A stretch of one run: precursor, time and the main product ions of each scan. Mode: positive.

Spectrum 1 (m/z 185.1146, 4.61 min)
123.0800 0.17 / 163.0242 0.16 / 185.1133 1.00

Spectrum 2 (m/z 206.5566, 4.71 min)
105.0317 1.00 / 187.1464 0.21 / 195.0421 0.17 / 198.0213 0.23

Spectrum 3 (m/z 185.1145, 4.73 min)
167.1100 0.12 / 185.1135 1.00

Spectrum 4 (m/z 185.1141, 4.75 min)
98.9913 0.09 / 121.0822 0.10 / 125.0908 0.09 / 144.9891 0.09 / 163.1171 0.09 / 164.1033 0.08 / 181.1237 0.14 / 185.1150 1.00

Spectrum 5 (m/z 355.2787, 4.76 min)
105.0301 0.10 / 149.0532 0.09 / 183.0853 0.08 / 217.0643 0.11 / 233.0760 0.14 / 295.1914 0.09 / 319.1002 0.11 / 326.0083 0.10 / 329.1751 0.12 / 336.1023 0.09 / 355.2819 1.00

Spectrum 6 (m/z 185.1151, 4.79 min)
141.0582 0.08 / 162.0050 0.12 / 167.1433 0.14 / 181.1011 0.13 / 182.0612 0.19 / 185.1149 1.00

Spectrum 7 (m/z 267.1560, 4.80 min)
88.1150 0.07 / 97.0951 0.06 / 163.1587 0.10 / 165.1492 0.05 / 172.8015 0.04 / 173.1221 0.06 / 194.9741 0.11 / 215.0306 0.10 / 217.0957 0.10 / 245.0458 0.04 / 247.2217 0.05 / 265.1360 0.13 / 265.2610 0.13 / 267.1545 1.00

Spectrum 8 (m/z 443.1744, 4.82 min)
105.0292 0.06 / 160.9838 0.08 / 233.0259 0.11 / 233.0794 1.00 / 234.0574 0.07 / 234.0833 0.18 / 234.1513 0.05 / 247.2320 0.03 / 253.0736 0.04 / 327.1485 0.04 / 339.2289 0.02 / 375.0735 0.03 / 384.4391 0.02 / 409.1704 0.04 / 413.1568 0.04 / 417.0902 0.04 / 417.1859 0.04

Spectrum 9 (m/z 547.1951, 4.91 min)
149.0611 0.02 / 157.0053 0.01 / 233.0249 0.03 / 233.0743 0.17 / 234.0776 0.04 / 235.7539 0.01 / 237.0893 0.01 / 283.0113 0.01 / 319.1793 0.01 / 321.2192 0.01 / 335.2964 0.02 / 335.8051 0.01 / 337.0248 0.04 / 337.1033 1.00 / 337.2611 0.01 / 338.1060 0.21 / 339.0137 0.02 / 339.1033 0.05 / 340.1752 0.01 / 355.1526 0.01 / 371.0573 0.01 / 509.4971 0.02 / 526.9675 0.01

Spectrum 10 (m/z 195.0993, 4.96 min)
133.0897 0.17 / 190.9892 0.13 / 195.0992 1.00

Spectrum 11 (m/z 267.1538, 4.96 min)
113.1353 0.91 / 122.0906 0.88 / 137.0999 1.00 / 169.0728 0.66 / 173.1408 0.76 / 184.1738 0.74 / 193.1182 0.49 / 228.0555 0.60 / 243.0300 0.72 / 243.0419 0.76 / 247.0891 0.76 / 249.1522 0.72 / 251.1530 0.54 / 251.1906 0.65 / 251.2357 0.65 / 265.0336 0.69

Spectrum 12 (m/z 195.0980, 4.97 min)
132.0633 0.13 / 159.1044 0.09 / 172.9659 0.08 / 195.0969 1.00

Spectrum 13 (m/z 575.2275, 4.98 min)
89.0523 0.02 / 149.0934 0.02 / 179.0072 0.03 / 185.1185 0.03 / 213.1008 0.03 / 225.1491 0.03 / 233.0724 0.06 / 234.0897 0.04 / 243.0920 0.02 / 259.0714 0.04 / 259.0953 0.03 / 261.1100 0.41 / 262.1100 0.08 / 263.8802 0.02 / 265.1701 0.03 / 275.0923 0.02 / 278.7416 0.02 / 326.8974 0.02 / 337.0419 0.04 / 337.1004 0.51 / 338.0554 0.02 / 338.1073 0.28 / 339.0845 0.07 / 339.1042 0.08 / 339.2209 0.04 / 340.1021 0.04 / 353.1056 0.02 / 365.1341 1.00 / 365.9765 0.03 / 366.1376 0.37 / 371.0847 0.03 / 514.2383 0.02 / 538.3696 0.02 / 539.1819 0.02 / 541.1854 0.03 / 572.4592 0.03

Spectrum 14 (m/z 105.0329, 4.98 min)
104.9913 0.12 / 105.0339 1.00 / 105.0687 0.14

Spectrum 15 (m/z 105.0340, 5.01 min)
90.7553 0.04 / 105.0342 1.00

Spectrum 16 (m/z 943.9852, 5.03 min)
266.8239 0.25 / 316.0924 0.47 / 337.0844 1.00 / 340.1809 0.24 / 409.0387 0.42 / 415.1706 0.63 / 417.1044 0.80 / 422.1423 0.53 / 452.8661 0.49 / 475.1182 0.45 / 495.1812 0.58 / 502.9267 0.63 / 538.8989 0.76 / 628.1245 0.14 / 635.3032 0.55 / 663.3430 0.84 / 677.3365 0.78 / 705.9987 0.36 / 771.4269 0.42 / 796.3340 0.79 / 919.0602 0.34 / 928.3771 0.38 / 941.4549 0.51

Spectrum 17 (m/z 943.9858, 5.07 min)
180.0869 0.04 / 195.1159 0.05 / 233.0854 0.14 / 239.1467 0.17 / 250.7578 0.02 / 261.1141 0.10 / 315.0324 0.10 / 317.1492 0.04 / 318.9453 0.09 / 336.9942 0.09 / 337.0985 0.15 / 345.0710 0.12 / 358.7354 0.11 / 361.6658 0.04 / 365.1180 0.06 / 368.4529 0.11 / 371.0852 0.08 / 429.1387 0.10 / 431.1982 0.05 / 446.9801 0.05 / 517.2115 0.08 / 565.1454 0.04 / 571.1689 0.05 / 633.0203 0.05 / 633.1744 0.07 / 633.2921 0.07 / 647.6906 0.04 / 687.1317 0.05 / 919.1187 0.04 / 921.0066 0.05 / 930.8396 0.08 / 941.3289 0.07 / 943.9932 1.00

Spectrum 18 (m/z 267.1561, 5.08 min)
128.1058 0.59 / 135.0816 1.00 / 155.1131 0.72 / 175.1165 0.64 / 199.0548 0.64 / 227.0281 0.74 / 247.0598 0.41 / 249.1898 0.57 / 250.1574 0.49 / 265.2469 0.74

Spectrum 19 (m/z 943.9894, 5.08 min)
147.0817 0.11 / 247.1805 0.04 / 283.2610 0.14 / 298.0090 0.10 / 337.0836 0.11 / 337.1141 0.15 / 339.2177 0.05 / 373.0907 0.07 / 386.9643 0.10 / 473.0525 0.12 / 481.9133 0.09 / 527.2473 0.08 / 536.9900 0.09 / 549.2557 0.07 / 599.0148 0.08 / 627.1281 0.11 / 652.0283 0.09 / 655.1804 0.12 / 663.3619 0.08 / 673.1547 0.08 / 761.3779 0.06 / 775.4304 0.05 / 805.9363 0.04 / 871.8124 0.04 / 908.0152 0.07 / 943.9923 1.00

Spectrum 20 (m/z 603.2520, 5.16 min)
163.0757 0.15 / 185.8524 0.09 / 215.0800 0.07 / 247.0934 0.08 / 259.0844 0.10 / 261.1070 0.25 / 262.1116 0.11 / 263.1146 0.06 / 285.0693 0.06 / 289.1306 0.08 / 289.1631 0.09 / 291.1382 0.10 / 291.1674 0.10 / 314.2239 0.14 / 325.2094 0.08 / 335.1734 0.08 / 337.0684 0.12 / 337.0923 0.17 / 337.1745 0.16 / 338.2121 0.06 / 339.2050 0.15 / 357.2347 0.13 / 358.2066 0.08 / 365.0898 0.32 / 365.1372 1.00 / 365.2380 0.14 / 365.8161 0.08 / 366.1111 0.12 / 366.1416 0.15 / 366.2176 0.11 / 391.1338 0.12 / 410.0490 0.16 / 433.0551 0.06 / 545.1601 0.12 / 567.2357 0.09 / 600.5571 0.11

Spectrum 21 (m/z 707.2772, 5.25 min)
105.0146 0.02 / 166.9847 0.02 / 217.0791 0.04 / 224.2317 0.03 / 243.0982 0.02 / 251.0502 0.01 / 261.1455 0.02 / 303.0287 0.02 / 311.1820 0.03 / 327.2306 0.01 / 337.1048 0.05 / 338.1144 0.04 / 357.1297 0.02 / 364.9506 0.03 / 365.0260 0.06 / 365.0688 0.11 / 365.1385 1.00 / 366.0021 0.02 / 366.1260 0.27 / 367.1264 0.04 / 367.1557 0.02 / 367.2426 0.03 / 368.1314 0.05 / 368.1750 0.03 / 391.0388 0.02 / 391.1312 0.03 / 395.0609 0.02 / 396.2466 0.02 / 411.2704 0.02 / 422.1753 0.02 / 427.2509 0.02 / 437.1944 0.03 / 554.2266 0.01 / 559.1946 0.03 / 607.3070 0.02 / 691.4449 0.01

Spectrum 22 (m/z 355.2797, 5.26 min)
135.0817 0.12 / 187.0297 0.09 / 193.9447 0.06 / 229.0718 0.09 / 233.0780 0.08 / 261.1344 0.12 / 279.1551 0.10 / 331.3003 0.11 / 332.0354 0.09 / 332.2637 0.05 / 336.8718 0.13 / 337.2051 0.17 / 353.0721 0.06 / 353.1691 0.07 / 353.3262 0.06 / 353.3668 0.07 / 355.2828 1.00

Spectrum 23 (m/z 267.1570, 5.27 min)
121.1031 0.47 / 122.1122 0.80 / 160.9922 0.59 / 197.0192 0.58 / 211.1864 0.53 / 213.1040 0.57 / 233.0407 0.59 / 233.1478 0.55 / 248.2433 0.91 / 251.1863 0.35 / 263.0767 0.69 / 265.1176 0.66 / 265.1462 0.80 / 265.2502 1.00

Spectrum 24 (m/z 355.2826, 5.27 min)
154.0243 0.19 / 157.0388 0.11 / 163.0714 0.07 / 173.0338 0.15 / 176.1046 0.14 / 222.0260 0.16 / 222.0596 0.17 / 234.9525 0.04 / 256.7671 0.12 / 296.0573 0.21 / 313.2785 0.14 / 319.7799 0.06 / 332.0610 0.22 / 332.3093 0.15 / 355.2806 1.00

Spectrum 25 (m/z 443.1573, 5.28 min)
217.0805 0.10 / 233.0751 1.00 / 234.0799 0.19 / 235.1024 0.08 / 318.9662 0.08 / 319.1667 0.11 / 328.1005 0.11 / 382.0715 0.07 / 384.1903 0.07 / 389.1440 0.08 / 407.0655 0.05 / 441.2197 0.09

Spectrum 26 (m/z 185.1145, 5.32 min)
85.1012 1.00 / 124.0936 0.18 / 142.0564 0.79 / 158.1621 0.57 / 160.9762 0.67 / 166.1169 0.98 / 170.0618 0.90

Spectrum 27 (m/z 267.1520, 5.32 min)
105.0374 0.89 / 171.0815 0.88 / 185.0466 1.00 / 207.0311 0.44 / 215.0233 0.46 / 232.1261 0.71 / 233.1901 0.48 / 245.0639 0.71 / 249.1959 0.32 / 263.0862 0.63 / 265.0979 0.38 / 265.2493 0.50

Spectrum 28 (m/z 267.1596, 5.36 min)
137.0922 0.70 / 153.0957 0.82 / 187.0568 0.75 / 208.2565 0.32 / 209.9139 0.48 / 218.9533 0.89 / 223.2097 0.86 / 239.1483 1.00 / 245.0338 0.46 / 247.0725 0.77 / 249.0411 0.27 / 251.2043 0.75 / 255.9102 0.39 / 262.0626 0.57 / 265.1349 0.91

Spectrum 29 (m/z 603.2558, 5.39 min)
179.0000 0.06 / 233.0697 0.18 / 237.0539 0.12 / 255.2212 0.05 / 259.0519 0.07 / 261.1076 0.28 / 288.1719 0.07 / 289.0504 0.09 / 289.1462 0.04 / 291.0824 0.08 / 301.1531 0.07 / 321.1311 0.05 / 321.1979 0.15 / 336.9685 0.11 / 337.1028 0.33 / 337.2036 0.06 / 338.1916 0.14 / 339.2257 0.30 / 351.2345 0.09 / 364.8874 0.10 / 365.0453 0.03 / 365.1414 1.00 / 366.1262 0.29 / 386.8288 0.08 / 393.3040 0.09 / 407.9964 0.10 / 447.1765 0.09 / 529.4333 0.05 / 565.2000 0.05 / 581.9636 0.06 / 600.5092 0.11

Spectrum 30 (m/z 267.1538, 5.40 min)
112.0836 0.06 / 186.0117 0.05 / 209.1153 0.03 / 229.1225 0.08 / 233.1488 0.06 / 245.0582 0.10 / 249.1419 0.15 / 250.1594 0.07 / 265.0925 0.08 / 265.1286 0.11 / 267.1549 1.00

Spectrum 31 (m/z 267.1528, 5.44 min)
95.0719 0.13 / 125.0615 0.07 / 127.0774 0.17 / 137.0870 0.11 / 209.1790 0.11 / 215.0183 0.11 / 241.1170 0.10 / 245.0356 0.07 / 263.1793 0.08 / 265.2395 0.13 / 267.1524 1.00

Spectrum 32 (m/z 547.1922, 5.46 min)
233.0770 0.13 / 233.1452 0.01 / 234.0741 0.02 / 261.1160 0.01 / 272.9723 0.01 / 317.0926 0.01 / 319.0049 0.01 / 337.0179 0.04 / 337.1037 1.00 / 338.1110 0.18 / 339.1112 0.03 / 508.3398 0.01

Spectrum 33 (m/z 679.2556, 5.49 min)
243.0798 0.01 / 336.9351 0.02 / 337.1064 0.60 / 338.1054 0.16 / 338.1767 0.01 / 339.0923 0.02 / 362.1193 0.01 / 365.1342 1.00 / 366.0748 0.02 / 366.1382 0.28 / 367.1508 0.01 / 368.1353 0.01

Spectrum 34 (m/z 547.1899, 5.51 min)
233.0309 0.01 / 233.0778 0.13 / 234.0861 0.04 / 250.1535 0.02 / 266.9846 0.01 / 267.0425 0.01 / 293.1852 0.01 / 311.1814 0.01 / 330.1878 0.01 / 337.0205 0.04 / 337.1029 1.00 / 337.7708 0.01 / 338.0437 0.03 / 338.1087 0.20 / 339.1132 0.06 / 349.2020 0.01 / 360.9263 0.02 / 503.2028 0.01 / 504.0913 0.01

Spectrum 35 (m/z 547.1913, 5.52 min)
131.9758 0.01 / 199.0009 0.01 / 233.0796 0.14 / 234.0745 0.03 / 257.9099 0.01 / 283.0033 0.01 / 284.9921 0.01 / 286.8508 0.02 / 321.9415 0.02 / 329.1833 0.01 / 335.9594 0.01 / 337.1024 1.00 / 337.1932 0.01 / 338.1043 0.29 / 339.1138 0.03 / 340.1395 0.01 / 363.1110 0.01 / 415.0294 0.02 / 454.9265 0.01 / 499.2315 0.01 / 502.0186 0.02

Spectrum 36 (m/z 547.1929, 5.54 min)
133.9684 0.02 / 197.0318 0.01 / 233.0760 0.12 / 234.0790 0.03 / 235.1298 0.01 / 247.0944 0.02 / 261.1131 0.02 / 283.0279 0.01 / 289.0956 0.01 / 293.1653 0.01 / 311.1903 0.01 / 335.1784 0.02 / 336.3057 0.01 / 337.0321 0.09 / 337.1029 1.00 / 337.3490 0.01 / 338.1102 0.19 / 338.9744 0.01 / 339.0943 0.05 / 355.0821 0.01 / 357.1529 0.02 / 365.1404 0.02 / 366.1190 0.01 / 373.1975 0.02 / 389.0822 0.01 / 393.0736 0.01 / 412.3104 0.02 / 512.1712 0.02 / 527.4354 0.01

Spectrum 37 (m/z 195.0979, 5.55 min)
88.4273 0.04 / 195.1009 1.00

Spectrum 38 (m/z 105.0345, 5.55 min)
105.0096 0.19 / 105.0345 1.00

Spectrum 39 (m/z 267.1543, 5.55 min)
207.0641 0.19 / 207.1071 0.11 / 223.1943 0.22 / 244.0456 0.10 / 250.1460 0.16 / 250.1796 0.07 / 259.0519 0.22 / 260.2453 0.06 / 265.1286 0.23 / 267.1521 1.00

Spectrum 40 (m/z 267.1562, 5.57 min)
215.0214 0.05 / 238.9767 0.10 / 247.0768 0.12 / 249.1538 0.15 / 267.1551 1.00

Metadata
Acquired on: maXis
Study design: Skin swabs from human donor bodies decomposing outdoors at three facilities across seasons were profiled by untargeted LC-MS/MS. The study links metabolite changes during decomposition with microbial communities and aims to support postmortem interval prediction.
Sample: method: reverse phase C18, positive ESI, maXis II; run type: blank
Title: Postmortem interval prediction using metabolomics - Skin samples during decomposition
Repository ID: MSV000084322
